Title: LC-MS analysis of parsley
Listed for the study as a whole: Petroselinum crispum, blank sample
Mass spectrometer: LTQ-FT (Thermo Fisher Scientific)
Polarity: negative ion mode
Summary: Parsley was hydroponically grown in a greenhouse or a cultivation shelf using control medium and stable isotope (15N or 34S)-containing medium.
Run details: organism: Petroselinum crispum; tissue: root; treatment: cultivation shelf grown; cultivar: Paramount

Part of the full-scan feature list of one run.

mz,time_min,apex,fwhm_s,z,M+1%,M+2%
710.3075,50.98,4.3e4,11,1,37,-
855.3288,50.98,1.8e4,13,1,51,-
690.9448,50.98,1.6e4,23,-,-,-
692.2965,51.02,6.4e4,13,1,39,-
881.3156,51.02,3.9e4,13,2,119,-
775.1731,51.02,3.9e4,17,1,35,-
491.2136,51.02,3.0e4,15,-,-,-
703.3186,51.02,2.1e4,13,1,52,-
694.3123,51.02,1.6e4,15,-,-,-
925.2414,51.02,1.3e4,17,1,46,-
547.1099,51.06,6.0e4,15,1,21,-
1020.3518,51.06,3.4e4,39,1,69,25
593.1515,51.06,2.7e4,15,-,-,-
977.2731,51.06,1.6e4,17,1,39,-
503.1199,51.06,1.4e4,13,-,-,-
954.3043,51.10,2.1e4,41,1,50,-
981.3054,51.13,1.6e4,21,1,53,-
690.9165,51.13,1.3e4,23,-,-,-
733.1985,51.17,1.9e4,12,1,41,-
504.1362,51.17,1.6e4,16,-,-,-
473.1091,51.20,5.3e4,21,-,-,-
443.1561,51.20,3.9e4,16,1,20,19
1187.3281,51.20,2.9e4,11,1,63,18
397.1504,51.20,2.4e4,18,1,28,-
803.2409,51.20,2.3e4,35,-,-,-
883.2881,51.20,1.3e4,14,-,-,-
899.2839,51.22,4.9e4,11,1,39,-
520.1312,51.22,3.8e4,18,1,23,-
679.3014,51.22,2.9e4,14,1,36,-
893.2885,51.22,1.6e4,18,-,-,-
614.1803,51.22,1.5e4,18,-,-,-
915.2785,51.26,3.8e4,12,1,54,-
669.2006,51.26,2.4e4,19,-,-,-
1133.5415,51.26,2.4e4,12,1,60,-
1349.4558,51.26,2.3e4,16,1,72,53
441.1404,51.26,2.0e4,21,1,35,-
459.1509,51.26,1.8e4,16,-,-,-
690.9513,51.26,1.4e4,18,-,-,-
552.7631,51.26,1.2e4,18,-,-,-
133.8463,51.26,1.2e4,16,-,-,-
457.1353,51.29,4.2e4,18,1,20,-
599.1985,51.29,3.7e4,23,1,24,-
539.1773,51.29,2.3e4,12,1,30,-
711.1780,51.32,2.9e4,17,1,31,-
855.2000,51.36,3.5e4,16,1,42,-
770.2815,51.36,2.2e4,21,1,36,-
575.2713,51.44,1.6e4,38,-,-,-
845.2154,51.48,2.9e4,16,1,42,-
814.3010,51.48,1.5e4,20,1,31,-
518.0763,51.52,6.8e4,20,1,28,5
867.2919,51.52,2.1e4,20,1,38,-
661.2709,51.52,1.7e4,24,1,39,-
657.2395,51.52,1.6e4,18,1,38,-
584.2646,51.52,1.5e4,20,1,26,-
951.2927,51.52,1.4e4,30,-,-,-
577.1235,51.59,4.0e4,20,1,27,-
549.1616,51.59,2.4e4,15,1,33,-
713.2661,51.59,1.3e4,13,1,36,-
743.2191,51.62,4.0e4,15,1,40,14
708.2919,51.62,2.5e4,29,1,34,-
979.3100,51.66,4.4e4,13,1,44,16
933.3038,51.66,2.0e4,15,1,44,-
697.2133,51.66,1.6e4,17,1,39,-
487.2550,51.66,1.4e4,24,1,27,-
729.2026,51.66,1.3e4,15,1,47,65
507.0815,51.66,1.3e4,24,-,-,-
497.1666,51.73,2.6e4,16,1,27,-
626.2089,51.73,2.4e4,13,1,31,-
577.2141,51.73,2.1e4,18,1,29,-
533.1433,51.73,1.3e4,16,-,-,-
691.1509,51.77,5.1e4,15,1,29,-
560.1619,51.77,4.4e4,16,1,24,-
469.2292,51.77,1.9e4,13,1,19,-
722.3070,51.77,1.6e4,15,1,42,-
647.1614,51.77,1.4e4,15,-,-,-
485.2393,51.77,1.3e4,28,1,24,-
919.3439,51.81,1.6e4,17,1,36,-
727.2236,51.81,1.5e4,18,1,36,-
685.3801,51.84,2.7e4,22,1,46,-
692.2962,51.88,2.9e4,13,1,27,-
664.3017,51.88,1.3e4,15,1,31,-
879.2715,51.95,3.7e4,18,1,44,14
883.3218,51.95,2.1e4,15,1,39,-
740.2701,51.95,1.6e4,13,1,38,-
535.2397,51.99,4.9e4,15,1,25,-
509.2394,51.99,1.8e4,13,1,21,-
555.2448,51.99,1.6e4,13,1,34,-
711.1929,51.99,1.4e4,13,1,34,-
694.3119,52.02,2.5e4,13,1,29,-
699.2654,52.02,1.3e4,13,1,32,-
537.0920,52.14,7.3e4,26,1,22,5
557.1301,52.14,6.1e4,26,1,32,5
901.3329,52.14,4.6e4,20,1,36,10
579.3023,52.14,3.3e4,13,1,31,-
623.1618,52.14,1.6e4,15,1,23,-
649.1773,52.17,6.7e4,15,1,29,-
855.3281,52.17,3.2e4,13,1,44,-
563.2710,52.17,1.7e4,13,1,28,-
887.3161,52.24,4.1e4,18,1,42,-
655.2240,52.24,1.5e4,16,1,26,-
771.2509,52.28,1.5e4,16,1,36,-
709.1621,52.28,1.4e4,14,1,36,-
413.1452,52.32,7.2e4,18,1,21,-
771.2140,52.32,2.9e4,18,1,35,-
853.1870,52.32,1.3e4,21,1,39,-
457.1352,52.32,1.3e4,16,-,-,-
527.2436,52.36,2.8e4,16,1,30,-
649.1983,52.36,1.7e4,14,1,47,-
825.1883,52.40,2.8e4,14,1,39,12
708.2918,52.40,2.2e4,21,1,34,-
583.1669,52.40,1.4e4,19,1,34,-
747.2143,52.44,1.5e4,17,1,31,-
577.2868,52.48,4.3e4,17,1,31,-
607.2032,52.48,1.5e4,17,1,35,-
495.1870,52.48,1.5e4,17,-,-,-
1185.3840,52.52,3.5e4,14,1,64,26
937.3137,52.52,3.2e4,31,-,-,-
695.1823,52.60,2.5e4,28,1,31,-
715.1875,52.64,6.4e4,14,1,35,8
685.3801,52.64,3.9e4,21,1,34,9
601.2140,52.64,2.3e4,16,1,28,-
938.3173,52.64,1.7e4,28,-,-,-
855.3275,52.67,3.7e4,16,1,43,-
782.3285,52.67,1.8e4,21,1,37,-
847.2305,52.75,6.1e4,21,1,37,11
741.2395,52.75,2.1e4,17,1,45,15
639.2505,52.75,1.8e4,19,1,24,-
645.1821,52.75,1.8e4,14,2,60,-
833.2512,52.75,1.7e4,19,1,42,-
534.1464,52.79,2.4e4,19,1,21,-
599.1982,52.79,1.5e4,15,-,-,-
181.0717,52.79,1.2e4,154,-,-,-
473.1664,52.83,6.4e4,17,1,20,-
427.1609,52.83,6.3e4,17,1,21,-
943.3091,52.83,5.2e4,12,1,40,13
851.3134,52.83,2.4e4,17,1,46,-
1117.5447,52.83,2.0e4,15,1,72,28
1163.5509,52.83,2.0e4,15,1,59,21
517.1563,52.83,1.4e4,17,1,17,-
471.1507,52.87,3.3e4,17,1,21,-
493.2289,52.87,2.9e4,20,1,23,-
600.1936,52.87,1.9e4,17,1,26,-
683.2420,52.87,1.9e4,29,1,37,-
685.2577,52.92,1.8e4,12,-,-,-
677.2860,52.92,1.3e4,38,-,-,-
564.2384,53.00,2.1e4,15,1,24,-
641.1875,53.00,1.6e4,15,1,36,-
541.0988,53.04,3.6e4,29,1,27,-
707.3491,53.04,3.4e4,14,1,32,-
755.2190,53.04,2.6e4,19,1,39,-
485.2393,53.04,2.1e4,19,1,26,-
573.2553,53.08,5.7e4,16,1,32,-
527.2500,53.12,2.9e4,14,1,25,-
590.2454,53.12,1.8e4,14,1,25,-
663.1231,53.19,3.7e4,26,1,29,6
868.3293,53.23,2.7e4,13,1,37,13
646.1621,53.23,1.5e4,16,1,24,-
551.2347,53.23,1.2e4,13,-,-,-
694.3120,53.30,4.2e4,14,1,32,6
633.1461,53.30,4.0e4,16,1,32,8
771.3809,53.30,1.5e4,20,1,49,-
901.3333,53.34,6.8e4,28,1,40,10
917.2508,53.34,2.3e4,16,1,61,15
866.4019,53.38,3.1e4,12,1,35,-
963.2565,53.38,2.1e4,14,1,46,-
935.2975,53.38,2.1e4,16,1,56,-
685.3801,53.46,2.6e4,17,1,37,-
537.0919,53.46,2.5e4,30,-,-,-
499.2185,53.50,4.2e4,17,1,26,-
743.2191,53.50,4.1e4,14,1,37,9
585.1821,53.50,3.5e4,26,1,29,-
667.2475,53.50,2.7e4,17,1,38,-
493.2289,53.50,1.8e4,14,1,25,-
511.1392,53.54,1.9e4,109,1,21,-
637.1774,53.54,1.3e4,17,-,-,-
1115.3778,53.54,1.2e4,21,1,58,43
683.1976,53.66,2.4e4,17,1,36,-
713.1932,53.66,2.3e4,14,1,33,-
569.2450,53.74,1.8e4,16,1,37,-
690.9285,53.77,1.7e4,23,-,-,-
552.7606,53.81,1.7e4,13,-,-,-
1217.4663,53.81,1.5e4,15,1,62,-
482.1040,53.81,1.4e4,20,-,-,-
813.2248,53.81,1.4e4,25,1,43,-
1180.5399,53.85,6.5e4,15,1,63,9
1117.8794,53.85,4.6e4,11,1,45,-
1182.0654,53.85,4.0e4,11,2,125,-
562.9561,53.85,3.6e4,18,-,-,-
1491.0664,53.85,3.5e4,9,-,-,-
750.2113,53.85,2.9e4,20,-,-,-
1120.6259,53.85,2.7e4,18,-,-,-
1124.1285,53.85,2.7e4,18,-,-,-
959.6875,53.85,2.6e4,20,-,-,-
747.0943,53.85,2.5e4,18,-,-,-
673.2257,53.85,2.5e4,18,-,-,-
560.3245,53.85,2.4e4,18,-,-,-
1127.6536,53.85,2.4e4,18,-,-,-
967.4330,53.85,2.3e4,20,-,-,-
748.6494,53.85,2.2e4,20,-,-,-
1122.3740,53.85,2.0e4,18,-,-,-
480.4936,53.85,1.9e4,15,-,-,-
562.0762,53.85,1.9e4,15,-,-,-
519.2150,53.85,1.8e4,20,2,91,-
1125.8888,53.85,1.8e4,20,-,-,-
674.4883,53.85,1.7e4,18,-,-,-
520.7186,53.85,1.6e4,20,-,-,-
520.3418,53.85,1.6e4,18,2,39,-
481.1365,53.85,1.5e4,15,-,-,-
986.9375,53.85,1.5e4,11,-,-,-
560.7615,53.85,1.4e4,20,-,-,-
1348.9431,53.85,1.4e4,15,-,-,-
1135.5319,53.85,1.4e4,13,2,155,-
841.1335,53.85,1.4e4,18,-,-,-
846.0812,53.85,1.3e4,20,1,82,-
751.7797,53.85,1.3e4,15,-,-,-
843.1056,53.88,3.8e4,18,-,-,-
1153.5214,53.88,3.6e4,13,1,63,30
517.7201,53.88,3.6e4,18,-,-,-
964.8372,53.88,3.4e4,20,-,-,-
1490.7361,53.88,3.3e4,9,-,-,-
1121.5578,53.88,3.2e4,11,-,-,-
614.7450,53.88,3.1e4,18,-,-,-
612.6506,53.88,3.1e4,18,-,-,-
561.1990,53.88,3.0e4,18,-,-,-
1164.5070,53.88,2.9e4,15,-,-,-
563.8387,53.88,2.6e4,18,-,-,-
1149.0429,53.88,2.6e4,11,2,170,-
582.2492,53.88,2.6e4,18,1,47,-
1491.4021,53.88,2.5e4,9,-,-,-
677.0281,53.88,2.4e4,15,-,-,-
1118.4796,53.88,2.3e4,15,1,27,-
675.7559,53.88,2.1e4,15,-,-,-
604.2739,53.88,2.0e4,15,2,52,-
695.2921,53.88,1.9e4,16,1,48,-
614.1654,53.88,1.9e4,18,-,-,-
883.3433,53.88,1.9e4,15,2,122,-
1251.5671,53.88,1.7e4,18,1,76,-
483.0754,53.88,1.6e4,18,-,-,-
1168.0101,53.88,1.6e4,9,-,-,-
610.5701,53.88,1.6e4,18,-,-,-
520.4673,53.88,1.6e4,20,2,58,-
1354.0200,53.88,1.5e4,15,-,-,-
615.7977,53.88,1.5e4,18,-,-,-
518.8404,53.88,1.5e4,15,-,-,-
1185.5292,53.88,1.4e4,15,1,89,-
1343.9013,53.88,1.4e4,18,-,-,-
517.3476,53.88,1.4e4,18,-,-,-
671.9680,53.88,1.4e4,18,-,-,-
518.9651,53.88,1.4e4,13,-,-,-
479.8524,53.88,1.2e4,15,-,-,-
579.2297,53.92,4.6e4,16,1,32,-
961.3841,53.92,3.4e4,13,2,103,-
679.3018,53.96,5.0e4,16,1,31,-
935.2985,53.96,2.2e4,35,1,60,-
688.1827,53.96,1.7e4,14,2,64,-
707.3497,54.00,5.6e4,14,1,30,-
761.2299,54.00,1.6e4,16,-,-,-
875.2774,54.04,3.2e4,16,1,47,14
772.2969,54.04,1.8e4,14,1,37,-
781.3081,54.04,1.5e4,26,-,-,-
771.3806,54.08,1.8e4,17,1,47,-
571.2399,54.08,1.7e4,14,1,25,-
561.2375,54.08,1.4e4,22,1,31,-
625.2136,54.08,1.3e4,12,-,-,-
555.2446,54.11,3.3e4,14,1,28,-
1087.5342,54.11,1.7e4,12,1,52,-
651.3226,54.11,1.2e4,14,1,39,-
669.2185,54.15,1.7e4,19,1,38,-
847.2824,54.15,1.6e4,19,1,46,-
837.2612,54.19,6.3e4,15,1,41,13
577.2867,54.19,2.5e4,19,1,30,-
699.2653,54.19,1.8e4,17,1,42,-
649.2707,54.28,6.5e4,15,1,33,5
663.1561,54.28,2.2e4,17,1,31,-
499.2186,54.28,1.3e4,20,-,-,-
619.1876,54.32,1.9e4,15,1,28,-
701.2807,54.40,1.3e4,32,1,44,-
849.2978,54.44,1.4e4,17,1,49,-
676.3015,54.48,2.9e4,15,1,33,-
325.0750,54.48,2.1e4,27,-,-,-
861.2610,54.52,6.4e4,15,1,45,13
710.3073,54.52,1.7e4,15,1,39,-
673.3563,54.52,1.4e4,15,1,39,-
369.0650,54.52,1.3e4,27,-,-,-
772.2963,54.61,5.5e4,15,1,35,8
1115.3776,54.61,1.8e4,29,1,57,30
865.2925,54.65,2.4e4,35,1,60,-
412.1070,54.69,1.7e4,24,1,18,-
870.3098,54.73,2.4e4,41,-,-,-
565.1714,54.77,2.9e4,20,1,39,-
580.2333,54.77,1.5e4,17,1,22,-
812.2848,54.85,5.4e4,19,1,33,5
869.3062,54.89,5.9e4,41,-,-,-
728.3175,54.93,2.3e4,19,1,38,-
855.3275,54.97,4.1e4,17,1,40,9
520.2487,54.97,3.4e4,14,1,29,-
1129.4854,54.97,1.3e4,10,1,50,-
919.3031,55.01,2.5e4,17,1,50,12
771.3126,55.01,1.9e4,14,1,30,-
814.3009,55.05,2.8e4,36,-,-,-
603.2295,55.09,2.4e4,15,1,26,-
1003.2517,55.13,6.9e4,17,1,55,19
577.2867,55.22,1.6e4,20,1,31,-
647.2376,55.22,1.3e4,15,1,22,-
708.2916,55.30,2.4e4,15,1,28,-
712.2756,55.30,1.5e4,15,1,37,-
1057.5241,55.30,1.3e4,15,1,45,-
601.2139,55.30,1.3e4,17,1,35,-
609.2664,55.34,2.1e4,20,1,32,-
671.3407,55.34,1.3e4,17,1,44,-
631.2241,55.34,1.2e4,15,-,-,-
829.2192,55.38,4.0e4,15,1,40,9
782.3281,55.38,1.3e4,13,1,43,-
515.2874,55.55,3.7e4,15,1,25,-
1087.5337,55.55,1.8e4,15,1,61,20
706.2757,55.59,2.8e4,15,1,30,-
669.2185,55.63,1.6e4,15,1,34,-
648.2956,55.67,2.0e4,15,1,32,-
736.2385,55.67,1.5e4,20,1,34,-
843.1989,55.72,1.3e4,15,1,47,-
739.2856,55.72,1.3e4,18,1,36,-
489.2704,55.84,2.1e4,15,1,22,-
487.2549,55.88,1.7e4,20,1,23,-
694.3120,55.92,3.2e4,15,1,34,7
683.2419,55.97,3.0e4,15,1,32,10
662.2859,56.01,3.0e4,25,1,30,-
582.2489,56.01,2.1e4,22,1,43,-
641.2448,56.09,1.5e4,15,1,28,-
615.1717,56.13,5.8e4,20,1,27,5
1088.0368,56.17,1.6e4,15,1,28,-
515.2874,56.21,4.3e4,15,1,28,-
651.1561,56.38,2.5e4,20,1,31,7
577.2866,56.38,1.8e4,18,1,34,-
738.2545,56.38,1.6e4,32,1,36,-
815.2400,56.42,1.3e4,18,1,35,-
720.2913,56.46,1.9e4,15,1,42,-
555.1143,56.46,1.3e4,27,1,24,-
772.2971,56.50,1.5e4,24,1,37,13
770.2806,56.55,3.3e4,81,1,38,-
1067.3570,56.59,1.7e4,29,-,-,-
955.9921,56.74,4.7e4,12,1,24,-
1084.5343,56.74,1.7e4,14,1,58,20
756.2656,56.78,4.2e4,19,1,30,10
771.2503,56.78,4.0e4,14,1,39,10
614.2750,56.90,1.3e4,31,1,30,-
671.3408,56.94,1.6e4,17,1,33,-
694.3118,57.02,4.5e4,17,1,33,-
415.1795,57.02,3.4e4,20,1,21,-
557.2602,57.02,2.5e4,17,1,30,-
722.3068,57.15,2.5e4,15,1,31,-
643.2604,57.19,1.4e4,20,1,41,-
724.2749,57.27,5.3e4,15,1,31,7
565.1713,57.27,3.5e4,20,1,31,6
531.0813,57.48,1.8e4,30,1,22,-
579.3023,57.48,1.7e4,15,1,27,-
883.1929,57.53,3.0e4,17,1,47,11
855.2349,57.53,1.3e4,17,1,48,-
648.2955,57.57,3.4e4,14,1,35,5
862.1654,57.64,1.5e4,24,1,43,11
710.3076,57.68,3.2e4,16,1,36,-
850.2087,57.68,1.2e4,16,1,40,-
646.2800,57.68,1.2e4,16,1,48,-
564.2384,57.72,2.1e4,16,1,33,-
722.3072,57.76,2.3e4,17,1,44,-
577.2868,57.76,1.3e4,17,1,26,-
694.2648,57.80,1.3e4,19,1,34,-
817.2553,57.88,1.6e4,17,1,35,-
596.2645,58.00,4.0e4,17,1,27,-
407.1346,58.00,1.4e4,17,1,24,-
724.2751,58.00,1.2e4,15,1,37,-
925.4801,58.04,4.1e4,17,1,51,15
740.3174,58.04,2.5e4,15,1,37,-
557.1299,58.04,1.3e4,20,1,27,-
580.2333,58.17,2.9e4,29,1,32,7
1096.3758,58.29,1.7e4,15,1,56,20
600.2595,58.37,4.3e4,24,1,29,6
622.2435,58.37,2.9e4,14,1,29,-
857.2505,58.41,4.8e4,14,1,47,11
662.3111,58.41,3.6e4,16,1,32,7
559.2771,58.56,7.3e4,17,1,29,5
594.2491,58.56,1.5e4,14,1,23,-
643.2602,58.73,6.0e4,17,1,33,6
780.2948,58.73,2.1e4,15,1,37,-
722.3067,58.90,5.9e4,18,1,33,9
596.2645,58.98,1.9e4,18,1,30,-
755.3855,59.02,1.7e4,22,1,53,-
740.3175,59.19,2.1e4,17,1,38,-
529.2403,59.19,1.5e4,15,1,24,-
564.2383,59.23,4.7e4,35,1,29,6
550.2231,59.23,3.8e4,15,1,20,-
622.2435,59.35,1.5e4,15,1,29,-
780.3121,59.39,1.5e4,15,1,31,-
646.2797,59.52,1.7e4,15,1,30,-
614.2749,59.52,1.3e4,20,1,33,-
591.3020,59.64,1.9e4,18,1,33,-
737.3594,59.64,1.4e4,15,1,42,-
722.3069,59.73,3.1e4,33,1,34,6
583.2328,59.81,2.5e4,48,-,-,-
724.2753,59.86,1.2e4,18,1,30,-
925.4797,59.90,3.9e4,15,1,56,17
